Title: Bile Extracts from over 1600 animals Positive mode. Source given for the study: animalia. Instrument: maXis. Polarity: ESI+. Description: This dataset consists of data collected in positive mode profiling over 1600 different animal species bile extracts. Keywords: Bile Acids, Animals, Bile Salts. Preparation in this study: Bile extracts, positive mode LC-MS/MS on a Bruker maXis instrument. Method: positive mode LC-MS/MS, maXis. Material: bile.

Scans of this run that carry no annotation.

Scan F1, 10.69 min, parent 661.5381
strong (>30%): 659.5613 661.5378
medium (5-30%): 226.9576 405.2999 406.2972 533.4665
weak (<5%): 197.0684 225.1080 264.1876 293.2124 307.2219 324.9087 325.1636 330.2469 353.1957 393.2906 421.9945 479.4082 534.4528 579.5379 602.4843 658.5918 659.4348

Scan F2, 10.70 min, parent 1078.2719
strong (>30%): 226.9557 1078.2759
medium (5-30%): 222.9728 224.0614 294.9388 299.0471 355.0792 356.0741 357.0727 362.9075 362.9372 373.0768 373.1044 430.9138 667.7974 736.8165

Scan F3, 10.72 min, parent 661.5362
strong (>30%): 661.5320
medium (5-30%): 405.2949 406.2909 533.4349 659.5522
weak (<5%): 134.0177 135.0029 197.0594 226.9442 250.9998 261.0818 267.1548 281.1624 293.2113 294.2166 320.8515 324.8820 339.1671 353.1764 405.2387 407.3053 449.3246 502.4082 517.4131 534.4648 592.4271 658.4973 658.5554

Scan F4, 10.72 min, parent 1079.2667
strong (>30%): 1077.2770 1079.2694
medium (5-30%): 226.9530 294.9328 299.0551 357.0578 362.9341 371.0405 406.9716 430.8855 445.1240 498.8979 1077.0665 1077.1169
weak (<5%): 239.1043 294.8589 355.0838 356.0809 360.0132 402.1848

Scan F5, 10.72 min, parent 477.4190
strong (>30%): 477.4190
medium (5-30%): 135.0041
weak (<5%): 140.9728 158.9633 461.3964

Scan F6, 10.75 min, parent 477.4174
strong (>30%): 477.4117
medium (5-30%): 135.0039 135.9919 149.0307 270.9693

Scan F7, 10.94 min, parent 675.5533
strong (>30%): 675.5461
medium (5-30%): 135.0048 155.9610 158.9601 200.9263 200.9553 226.9479 270.9803 295.1984 308.3094 335.2108 336.9926 417.3157 419.2578 419.3138 420.3224 447.9059 611.4866 672.5560 673.5563
weak (<5%): 201.0110 382.2012 407.3050 420.2617 533.4670 545.4479 607.0416 643.6924

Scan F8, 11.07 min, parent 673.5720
strong (>30%): 673.5685
medium (5-30%): 132.9934 176.0700 200.9526 266.9612 293.2171 314.8905 333.0043 353.1926 417.3256 418.3382 419.3132 671.5637
weak (<5%): 267.0365 332.9767 670.3206

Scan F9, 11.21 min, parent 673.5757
strong (>30%): 673.5796
medium (5-30%): 123.0605 135.0030 200.9548 226.9506 239.1335 293.1500 293.2115 294.1703 294.2121 417.2812 417.3321 418.3517 419.1624 540.9872 572.4553 671.5710 671.6130

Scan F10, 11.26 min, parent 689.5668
strong (>30%): 689.5617
medium (5-30%): 158.9823 224.1708 226.9567 433.2852 433.3190 533.4637 686.4384 687.4465 687.5840 687.6324
weak (<5%): 179.1088 231.2083 301.2054 420.9755 433.2182 687.2827

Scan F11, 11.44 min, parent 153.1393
strong (>30%): 153.1409
medium (5-30%): 111.0914 136.1091 137.1084
weak (<5%): 99.0950

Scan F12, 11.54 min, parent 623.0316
strong (>30%): 213.0106 455.9855 540.0043 558.0122 623.0362
medium (5-30%): 148.0056 224.9651 226.9329 246.9960 282.1334 290.9220 310.9937 331.1884 333.9549 351.9561 352.9685 372.8951 391.9682 393.9698 475.9898 477.9890 478.9973

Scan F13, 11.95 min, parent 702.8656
strong (>30%): 226.9523
medium (5-30%): 158.9654 294.9308 362.9302
weak (<5%): 202.9928 204.9699 226.8705 227.9387 227.9623 228.9590 416.9715 430.8853 433.0300 435.0006 435.3450 445.3651 498.9022 639.5215 699.5705 700.6198

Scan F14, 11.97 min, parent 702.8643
strong (>30%): 226.9507
medium (5-30%): 158.9627 294.9364 362.9216
weak (<5%): 156.9901 158.9306 162.0433 162.9710 200.9524 229.0236 292.9617 295.0980 362.8596 364.9845 430.8983 447.3539 634.9955 664.9584 699.6119

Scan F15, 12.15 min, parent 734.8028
strong (>30%): 158.9633 226.9548
medium (5-30%): 132.9669 135.0040 164.9214 172.0387 200.9407 227.9449 243.9380 270.9854 294.9124 311.9273 362.8991 363.9517 732.6097
weak (<5%): 478.9808 651.8710 731.6411

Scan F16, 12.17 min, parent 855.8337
strong (>30%): 226.9510
medium (5-30%): 158.9664 200.9524 243.9077 243.9432 270.9806 294.9431 310.9400 311.9331 362.9142 379.9123 430.9247 447.9126
weak (<5%): 148.0013 174.9666 311.9087 336.9137 378.8015 378.8620 378.9063 447.8467 470.8245 542.2763 574.1754 583.9066 784.4594

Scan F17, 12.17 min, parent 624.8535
strong (>30%): 622.0265
medium (5-30%): 158.9654 200.9529 216.9252 218.9054 226.9515 393.9629 455.9934 477.9904 540.0057 541.0151 560.2654 621.9158 623.0312
weak (<5%): 206.9542 207.9274 218.9245 240.9449 246.9162 284.8114 286.9864 288.9429 290.9276 333.9449 334.9249 351.9592 413.9693 415.9609 433.9867 455.9584 457.9756 475.9618 478.9855 539.9323 558.0073 621.8560

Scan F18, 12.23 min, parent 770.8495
strong (>30%): 226.9506
medium (5-30%): 158.9646 294.9371 362.9221 430.9085
weak (<5%): 227.9520 228.9583 362.8448 363.9248 498.8807 566.8798

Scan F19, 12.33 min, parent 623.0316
strong (>30%): 477.9908 540.0065 623.0286
medium (5-30%): 245.9346 247.9320 289.9446 290.9193 331.9483 333.9573 351.9512 354.9445 373.9655 393.9678 413.9817 415.9768 455.9881 457.9824 475.9956 478.9864 541.0160 558.0070 559.0101
weak (<5%): 158.9635 226.9711 274.9356 287.9501 291.9402 311.9450 329.9432 329.9723 336.9387 349.9648 353.9480 391.9631 416.9566 540.9305

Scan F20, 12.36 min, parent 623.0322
strong (>30%): 477.9880 540.0057 558.0151 623.0297
medium (5-30%): 331.9549 333.9496 351.9630 353.9629 393.9708 395.9550 413.9793 415.9760 455.9870 457.9862 475.9890 478.9710 539.8849 541.0062
weak (<5%): 125.9922 146.0001 204.9770 269.9424 287.9457 289.9396 290.9307 291.9232 309.9485 329.9644 354.9457 373.9680 414.9788 416.9586 435.9865 477.9095 496.0125 602.0260

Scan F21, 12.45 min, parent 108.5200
strong (>30%): 97.9264 99.9504 100.9562 102.9597

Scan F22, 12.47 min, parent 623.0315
strong (>30%): 477.9856 540.0057 558.0157 623.0330
medium (5-30%): 287.9474 289.9423 331.9518 351.9558 393.9712 413.9794 415.9720 455.9883 457.9821 475.9935 478.9907 541.0114
weak (<5%): 125.9900 245.9346 269.9354 291.9380 311.9487 329.9580 333.9510 373.9666 559.0129

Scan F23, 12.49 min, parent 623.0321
strong (>30%): 477.9903 540.0064 558.0173 623.0290
medium (5-30%): 287.9515 289.9445 290.9292 331.9532 351.9612 393.9707 395.9677 413.9781 415.9682 455.9844 457.9811 475.9933 541.0089
weak (<5%): 125.9899 245.9388 247.9319 269.9392 311.9475 329.9582 333.9540 349.9667 352.9416 353.9539 373.9622 391.9709 411.9855 416.9608 478.9826 539.8853 559.0189

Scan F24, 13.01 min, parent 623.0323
strong (>30%): 477.9876 540.0056 558.0167 623.0314
medium (5-30%): 287.9445 289.9401 331.9540 351.9598 393.9708 413.9754 415.9736 455.9895 457.9884 475.9932 478.9850 541.0115 559.0214
weak (<5%): 245.9371 247.9309 269.9371 274.9328 290.9279 291.9380 333.9526 349.9660 352.9448 353.9531 373.9634 395.9681 411.9818 539.8700

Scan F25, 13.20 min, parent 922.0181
strong (>30%): 922.0131
medium (5-30%): 301.1354 302.1453 319.1288 342.1547

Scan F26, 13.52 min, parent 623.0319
strong (>30%): 477.9909 540.0059 558.0188 623.0318
medium (5-30%): 287.9484 289.9441 331.9543 351.9613 353.9557 393.9694 413.9746 415.9724 455.9874 457.9834 475.9946 541.0037
weak (<5%): 125.9932 204.9748 248.9818 269.9385 290.9263 291.9381 311.9460 329.9539 333.9519 352.9423 371.9692 373.9649 391.9728 395.9726 411.9840 416.9620 478.9865 559.0187 602.0242

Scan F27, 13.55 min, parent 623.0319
strong (>30%): 477.9893 540.0063 558.0169 623.0308
medium (5-30%): 289.9434 291.9427 331.9558 351.9626 393.9702 413.9769 415.9719 455.9857 457.9809 475.9924 541.0116
weak (<5%): 125.9930 269.9362 274.9311 287.9444 290.9288 309.9542 311.9502 333.9511 353.9518 373.9641 391.9729 395.9647 478.9880 559.0190

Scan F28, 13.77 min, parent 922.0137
strong (>30%): 922.0095
medium (5-30%): 259.9437 301.1349 527.9378
